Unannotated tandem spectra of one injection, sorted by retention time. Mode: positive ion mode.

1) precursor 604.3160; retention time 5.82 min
604.3356 100
604.3867 2
604.4302 1
604.4561 1

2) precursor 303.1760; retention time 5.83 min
221.1289 100
139.0507 23
121.0404 11
222.1317 10
221.1648 6

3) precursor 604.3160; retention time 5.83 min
587.3401 100
587.3870 82

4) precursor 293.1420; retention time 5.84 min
235.1317 100
155.0698 27
275.2204 11
193.1332 9
151.1291 7
161.1016 7
115.0759 6
236.1345 5

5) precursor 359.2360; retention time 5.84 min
277.1924 100
195.1128 13
195.1215 13
342.2370 11
109.1023 11
319.1576 10
278.1922 10
121.0735 9
260.1761 9

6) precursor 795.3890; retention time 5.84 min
556.2406 100
795.3902 27
557.2443 23
274.1201 11
777.3799 11
437.1875 8
778.3757 5
538.2314 5
676.3347 5
393.1801 4
385.2152 4
411.1909 4

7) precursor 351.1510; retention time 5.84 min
112.1126 100
293.1363 63
251.1763 54
333.2553 51
333.1724 37
293.1786 34
175.1220 32
251.1920 30
240.1598 30
123.0843 27
165.1407 24
333.2017 24
269.1814 22
293.1674 21
137.1040 20
263.1725 20
305.1785 20
263.1590 20
131.0930 20
165.0887 19
97.0628 19
109.0767 18

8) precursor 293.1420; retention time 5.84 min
235.1316 100
155.0699 31
236.1374 10
193.1340 8
115.0750 7
275.2231 4
95.0590 4
121.1072 4

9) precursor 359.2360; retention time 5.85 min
277.1903 100
195.1133 50
121.0812 16
112.1118 16
342.2386 15
278.1959 14
164.1108 14
121.0970 12
221.1467 12
203.1614 12

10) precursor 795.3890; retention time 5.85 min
556.2403 100
795.3932 38
557.2477 23
778.3864 10
274.1188 9
437.1795 9
777.3870 6
778.3487 6
411.1840 5
393.1868 5
222.1523 5
515.2321 5
777.4100 4
367.2039 4

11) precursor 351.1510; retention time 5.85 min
293.1362 100
293.1732 68
112.1106 67
251.1733 67
333.2391 58
97.0673 47
109.0760 42
294.1412 37
150.0961 36
333.1616 35
135.0790 35
109.0679 33
233.1187 33
237.1135 32
165.1443 32
289.1820 31
233.1655 31
263.2000 31
270.1518 30
112.1175 30
291.1590 30
124.0796 29

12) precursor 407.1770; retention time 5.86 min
112.1115 100
114.0888 95
319.1924 95
389.2801 67
389.1927 66
196.1750 50
349.1429 49
123.0813 49
277.2344 42
293.1450 37
361.1914 35
307.1629 33
349.1633 32
294.2727 31
121.1019 31
347.2812 30
164.1083 29
95.0882 28
107.0845 28
180.1347 28
390.2114 27
109.0989 27

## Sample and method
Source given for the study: cover crops
Preparation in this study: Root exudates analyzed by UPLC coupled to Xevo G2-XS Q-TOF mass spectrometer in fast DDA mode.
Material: root exudate
Project: CoverCrop RootExudates LCMS/MS DDA
